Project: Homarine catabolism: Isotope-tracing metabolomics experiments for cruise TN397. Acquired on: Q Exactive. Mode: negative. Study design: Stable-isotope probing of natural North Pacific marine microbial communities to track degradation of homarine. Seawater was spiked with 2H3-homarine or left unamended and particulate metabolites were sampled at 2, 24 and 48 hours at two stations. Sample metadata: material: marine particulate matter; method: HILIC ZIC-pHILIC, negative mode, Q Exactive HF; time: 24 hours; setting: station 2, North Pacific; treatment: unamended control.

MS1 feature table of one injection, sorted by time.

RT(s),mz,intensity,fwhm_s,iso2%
192,61.0367,9.7e4,5,-
192,61.0270,8.9e4,27,-
192,289.0929,7.5e4,19,-
192,78.9177,4.8e4,26,-
192,119.0478,4.3e4,6,-
193,93.0446,1.0e5,29,-
194,102.0549,2.1e5,201,-
194,124.0586,4.3e4,11,-
195,194.9098,8.3e4,11,-
195,91.0389,5.4e4,40,-
196,192.9129,1.1e5,10,-
196,311.1688,4.0e4,7,-
198,128.0343,5.9e4,6,-
199,249.0457,4.7e4,18,-
202,123.0283,4.5e4,5,-
203,97.0396,4.7e5,12,-
203,95.0239,4.6e5,65,-
203,124.0505,4.6e5,15,-
203,138.0663,3.1e5,23,-
203,186.0779,2.8e5,18,-
203,162.0665,2.5e5,18,-
203,108.0192,2.3e5,28,-
203,134.0714,2.3e5,16,-
203,116.0243,2.2e5,15,-
203,149.0460,2.0e5,36,-
203,173.0825,1.9e5,15,-
203,189.0776,1.8e5,12,-
203,198.0780,1.7e5,15,-
203,104.0243,1.6e5,14,-
203,165.0774,1.4e5,5,-
203,135.0554,1.4e5,17,-
203,161.0460,1.4e5,6,-
203,94.0399,1.2e5,5,-
203,151.0616,1.1e5,17,-
203,140.0456,1.0e5,6,-
203,80.0242,1.0e5,6,-
203,112.0505,9.3e4,19,-
203,85.0395,8.8e4,9,-
203,139.0503,7.6e4,11,-
203,149.0824,7.5e4,63,-
203,119.0353,6.9e4,28,-
203,147.0303,6.8e4,12,-
203,151.0505,6.6e4,8,-
203,164.0457,6.5e4,16,-
203,178.0726,6.3e4,19,-
203,139.0616,4.7e4,16,-
203,176.0572,4.1e4,16,-
203,112.0144,4.0e4,10,-
203,110.9746,1.8e5,14,-
203,156.0559,9.7e4,14,-
203,213.0891,9.5e4,18,-
203,160.9717,7.6e4,10,-
203,146.0463,6.7e4,11,-
203,134.0544,6.2e4,8,-
203,249.0982,4.6e4,7,-
203,126.0663,4.2e4,8,-
204,199.1699,6.9e4,30,-
204,96.9837,5.6e4,37,-
205,158.0715,8.6e4,41,-
205,191.0932,8.1e4,81,-
205,110.0237,5.7e4,11,-
205,212.2365,5.1e4,11,-
205,473.2822,4.4e4,8,-
206,142.0401,8.1e4,58,-
206,196.0625,5.9e4,16,-
207,110.9568,5.8e4,13,-
207,115.0057,4.2e4,13,-
208,82.9530,4.6e5,11,-
208,84.9500,2.0e5,10,-
208,61.0367,9.0e4,14,-
208,337.9063,5.1e4,12,-
209,157.0512,4.6e5,18,-
209,124.0505,3.6e5,6,-
209,172.0621,2.3e5,15,-
209,225.0890,1.5e5,5,-
209,202.0730,1.3e5,14,-
209,185.0827,1.3e5,11,-
209,146.0351,1.3e5,13,-
209,213.0892,1.0e5,6,-
209,122.0713,9.5e4,17,-
209,117.0194,8.8e4,12,-
209,183.0670,8.7e4,26,-
209,199.0734,8.6e4,23,-
209,217.1192,8.2e4,42,-
209,150.0300,8.1e4,12,-
209,218.1044,7.6e4,5,-
209,201.0776,6.4e4,33,-
209,228.0887,6.1e4,42,-
209,197.0825,4.7e4,7,-
209,230.1047,4.4e4,16,-
210,144.0558,2.3e5,20,-
210,84.0191,1.6e5,12,-
210,135.0302,1.0e5,8,-
210,248.7659,7.8e4,16,-
210,249.1779,7.2e4,14,-
210,125.0710,6.8e4,32,-
210,105.9823,5.2e4,5,-
210,211.0734,4.8e4,16,-
210,211.9118,4.5e4,8,-
213,176.0823,4.2e4,7,-
214,155.0012,5.9e4,14,-
214,103.0390,2.8e5,16,-
214,80.9157,6.4e4,16,-
216,214.0801,1.2e5,9,-
216,227.2016,6.4e4,7,-
216,111.0077,5.4e4,44,-
216,107.0490,3.9e4,16,-
217,124.0236,4.0e4,15,-
218,103.0389,3.1e5,7,-
218,99.0076,3.9e4,5,-
219,87.0076,2.5e5,33,-
219,61.0039,8.8e4,12,-
219,96.0443,5.7e4,38,-
219,151.0393,4.4e4,4,-
220,187.1083,9.2e4,31,-
220,115.0502,6.6e4,76,-
220,164.0457,5.8e4,35,-
220,222.9697,5.4e4,39,-
220,176.0571,5.0e4,29,-
220,178.0613,3.8e4,5,-
221,75.0076,5.0e5,16,-
221,61.0367,1.0e5,9,-
221,215.0094,3.9e4,5,-
222,61.9981,1.5e5,241,-
222,111.0441,4.6e4,10,-
223,61.0027,1.0e5,25,-
223,139.9371,8.0e4,15,-
223,128.0343,4.9e4,12,-
224,87.0440,4.1e5,28,-
224,337.9063,4.0e4,17,-
225,115.0390,3.7e5,25,-
226,78.9177,5.3e4,24,-
227,61.1153,2.6e5,35,-
227,134.0588,6.7e4,11,-
227,211.0734,5.7e4,10,-
227,79.9562,4.6e4,9,-
228,61.0270,1.2e5,23,-
228,100.0029,7.1e4,72,-
228,139.0051,4.6e4,7,-
229,61.0174,4.4e5,9,-
229,248.7660,7.0e4,7,-
229,211.9117,4.5e4,6,-
230,108.0385,9.0e4,22,-
230,244.1304,6.0e4,28,-
230,158.0715,5.4e4,12,-
230,151.0505,4.6e4,6,-
230,217.1194,4.2e4,5,-
230,191.0567,3.9e4,8,-
231,239.1063,8.2e4,141,-
231,93.0195,7.0e4,15,-
231,203.0932,5.9e4,11,-
232,61.1154,2.4e5,8,-
232,473.2825,5.7e4,16,-
233,129.0183,1.8e5,68,-
233,63.9913,4.9e4,5,-
233,176.0935,4.2e4,6,-
234,72.9919,7.6e4,39,-
234,152.0378,7.5e4,8,-
234,215.0925,6.6e4,5,-
234,154.9465,4.0e4,8,-
235,207.0658,4.9e5,7,-
235,134.0462,1.5e5,21,-
235,93.0446,6.8e4,11,-
235,251.1042,4.7e4,12,-
235,211.0972,1.1e5,5,-
235,163.0756,9.1e4,6,-
235,143.0351,4.8e4,9,-
236,61.0430,6.6e4,6,-
236,157.0113,5.8e4,7,-
236,61.0062,5.1e4,7,-
236,113.0233,3.9e4,19,-
237,99.0552,4.7e4,11,-
238,214.0808,1.2e5,36,-
238,168.0328,9.1e4,5,-
238,61.0097,5.2e4,11,-
238,123.9751,4.1e4,14,-
239,76.9868,3.2e5,5,-
239,69.0082,2.9e5,6,-
239,76.0028,1.4e5,6,-
239,172.9572,1.0e5,32,-
239,199.0732,6.7e4,6,-
239,85.0396,5.5e4,17,-
239,125.0710,5.1e4,11,-
239,205.0719,5.1e4,13,-
239,115.0025,4.7e4,22,-
240,87.0440,4.3e5,140,-
240,216.0888,1.0e5,26,-
240,110.0236,5.8e4,34,-
240,227.1046,4.3e4,9,-
241,170.9961,7.5e4,41,-
241,82.9598,7.5e4,85,-
241,249.1781,6.0e4,5,-
241,117.0909,4.6e4,29,-
243,111.0189,3.1e5,25,-
243,213.0887,6.6e4,10,-
243,210.0783,6.0e4,31,-
243,201.0778,4.9e4,14,-
243,143.0353,4.5e4,4,-
244,61.0367,1.2e5,25,-
244,158.0715,8.5e4,12,-
244,80.9156,6.9e4,20,-
244,169.0512,5.8e4,12,-
244,146.0544,5.3e4,30,-
244,136.9475,4.4e4,10,-
245,126.9038,4.8e5,3,-
245,128.0343,6.2e4,24,-
245,123.0189,5.1e4,13,-
245,100.0028,9.0e4,21,-
245,149.0824,6.0e4,7,-
245,126.0298,4.8e4,5,-
245,155.0354,4.2e4,15,-
246,221.1545,5.8e4,40,-
246,101.0345,5.2e4,46,-
247,85.0395,6.7e4,16,-
247,171.1383,6.3e4,38,-
247,230.1047,4.5e4,6,-
248,73.0157,7.3e4,11,-
251,61.0172,5.0e5,13,-
251,61.1154,2.6e5,33,-
251,293.1761,9.7e4,39,-
251,228.0697,5.6e4,16,-
251,94.0035,5.6e4,9,-
251,83.0433,4.4e4,13,-
252,61.0032,1.5e5,11,-
252,225.0890,9.6e4,5,-
252,117.0447,6.4e4,14,-
252,187.0731,6.2e4,9,-
252,196.0624,5.4e4,5,-
252,473.2828,4.7e4,13,-
253,131.0354,5.1e5,19,-
253,117.0188,6.0e4,28,-
253,316.7392,5.4e4,6,-
253,199.0734,5.1e4,11,-
254,66.0085,4.8e5,15,-
254,67.0289,3.3e5,27,-
254,205.1594,1.6e5,267,-
254,104.0243,1.5e5,21,-
254,164.0821,1.2e5,18,-
254,188.0573,8.2e4,27,-
254,95.9750,8.2e4,27,-
254,112.0393,7.6e4,27,-
254,122.0713,7.5e4,9,-
254,122.0237,7.0e4,8,-
254,112.0141,6.2e4,19,-
254,124.0196,4.5e4,8,-
255,61.0270,9.9e4,20,-
255,337.9062,4.5e4,14,-
255,61.9980,1.3e5,15,-
255,139.9372,6.6e4,13,-
256,61.0359,1.4e5,42,-
256,273.0765,1.0e5,17,-
256,61.9779,1.0e5,17,-
256,91.0389,7.4e4,31,-
256,62.0130,5.7e4,10,-
256,117.0546,4.8e4,16,-
257,146.9650,1.7e5,18,-
257,226.9284,5.1e4,15,-
257,228.0885,5.0e4,4,-
258,198.0781,1.5e5,5,-
258,211.9462,7.4e4,12,-
258,117.0447,6.4e4,16,-
258,235.9534,5.5e4,31,-
259,122.0349,3.7e5,7,-
259,209.9487,3.3e5,14,-
259,62.9842,2.0e5,17,-
259,87.0188,9.8e4,18,-
259,164.0457,6.3e4,14,-
259,146.0238,4.7e4,9,-
260,63.9913,3.5e5,14,-
260,239.1398,5.7e4,5,-
261,473.2830,5.7e4,13,-
263,214.0788,1.0e5,10,-
263,249.0981,7.4e4,48,-
263,199.1699,6.0e4,5,-
264,61.9980,1.0e5,5,-
264,129.0547,5.9e4,47,-
266,96.9836,6.8e4,40,-
266,157.0113,6.0e4,5,-
266,227.2017,4.9e4,8,-
266,122.0238,4.6e4,8,-
266,214.0797,6.9e4,7,-
266,77.9685,5.4e4,7,-
268,228.0887,4.6e4,7,-
268,61.9981,9.8e4,5,-
268,215.0094,4.8e4,15,-
269,107.0240,3.6e5,5,-
269,104.0243,1.8e5,8,-
269,98.0348,1.6e5,7,-
269,94.0400,1.3e5,10,-
269,79.0290,1.2e5,14,-
269,93.0447,8.4e4,33,-
269,147.0302,8.1e4,11,-
269,94.0036,8.0e4,5,-
269,80.0242,6.9e4,6,-
269,311.1690,6.9e4,40,-
269,96.0192,6.9e4,9,-
269,139.0504,6.6e4,13,-
269,142.0401,6.4e4,9,-
269,125.0711,5.3e4,32,-
270,134.0714,2.2e5,11,-
270,84.0192,1.5e5,13,-
270,191.0933,6.9e4,10,-
270,93.0195,6.5e4,13,-
270,122.0713,6.1e4,12,-
270,99.0077,4.6e4,11,-
270,205.0718,4.5e4,17,-
271,76.9868,3.8e5,5,-
271,61.0367,7.7e4,11,-
271,199.1700,6.6e4,18,-
272,155.0354,7.0e4,34,-
272,171.1383,6.9e4,18,-
272,187.0732,6.5e4,16,-
272,210.0782,6.3e4,12,-
272,151.0505,5.0e4,8,-
272,100.0029,4.8e4,20,-
272,115.0026,4.6e4,12,-
274,214.0804,9.4e4,9,-
275,84.0079,2.1e5,277,-
275,112.0505,1.2e5,14,-
275,126.0299,6.6e4,7,-
275,110.0236,6.5e4,12,-
275,154.0613,4.1e4,8,-
276,61.0174,4.2e5,4,-
276,93.0276,5.8e4,4,-
276,199.0735,5.4e4,11,-
277,248.7665,5.8e4,15,-
278,87.0188,6.5e4,13,-
278,221.1545,6.0e4,26,-
281,213.0890,9.4e4,9,-
281,149.0825,6.5e4,32,-
281,169.0512,5.3e4,14,-
282,96.9762,3.1e5,120,-
283,184.0623,1.0e5,17,-
283,183.0670,9.3e4,5,-
283,140.0456,7.9e4,16,-
283,188.0573,6.0e4,9,-
284,156.0558,9.0e4,19,-
284,228.0890,6.5e4,11,-
284,96.0192,4.1e4,7,-
285,122.0349,3.1e5,18,-
285,189.0776,1.6e5,12,-
285,84.0443,8.3e4,32,-
285,115.0502,6.9e4,7,-
285,119.0353,6.8e4,23,-
285,147.0302,5.4e4,4,-
285,99.0076,5.2e4,9,-
286,154.9465,5.7e4,21,-
286,108.0443,3.9e4,18,-
289,61.0270,1.2e5,37,-
289,213.0887,7.5e4,6,-
289,117.0188,7.5e4,33,-
289,201.0888,7.3e4,8,-
289,337.9064,4.9e4,4,-
289,218.1041,3.9e4,8,-
290,61.0041,9.9e4,19,-
290,63.9913,5.1e4,12,-
290,176.0821,5.2e4,9,-
290,121.0590,4.9e4,33,-
290,103.0390,3.8e4,9,-
291,101.0345,5.9e4,23,-
291,226.9243,4.5e4,16,-
292,222.9697,5.2e4,17,-
292,61.0080,5.1e4,8,-
293,142.0401,8.9e4,46,-
293,187.0731,6.6e4,5,-
293,128.0343,6.2e4,64,-
293,96.0443,4.3e4,9,-
294,172.1212,6.4e4,20,-
295,201.0778,5.3e4,8,-
296,139.0504,7.3e4,25,-
296,151.0391,5.6e4,11,-
297,256.2363,1.6e5,132,-
297,146.0544,6.2e4,14,-
297,116.9334,6.1e4,60,-
299,199.1698,6.2e4,9,-
300,473.2825,4.8e4,7,-
300,266.0895,1.8e5,24,-
300,61.0046,1.1e5,6,-
300,362.0779,8.2e4,23,-
300,238.1276,6.1e4,137,-
301,61.0362,1.0e5,19,-
301,112.0141,6.6e4,21,-
302,200.0572,4.5e4,10,-
303,68.0242,9.4e4,32,-
303,201.0889,4.9e4,15,-
303,176.0823,4.3e4,16,-
304,122.0349,4.4e5,22,-
304,175.0618,2.5e5,17,-
304,134.0588,1.2e5,10,-
304,185.0825,1.1e5,15,-
304,154.0865,1.1e5,91,-
304,213.0889,1.1e5,5,-
304,147.0303,9.3e4,6,-
304,119.0352,8.2e4,23,-
304,87.0188,8.1e4,61,-
304,188.0572,6.5e4,15,-
304,228.0695,5.9e4,15,-
304,143.0353,5.3e4,18,-
304,237.0893,4.0e4,13,-
305,61.0270,9.7e4,16,-
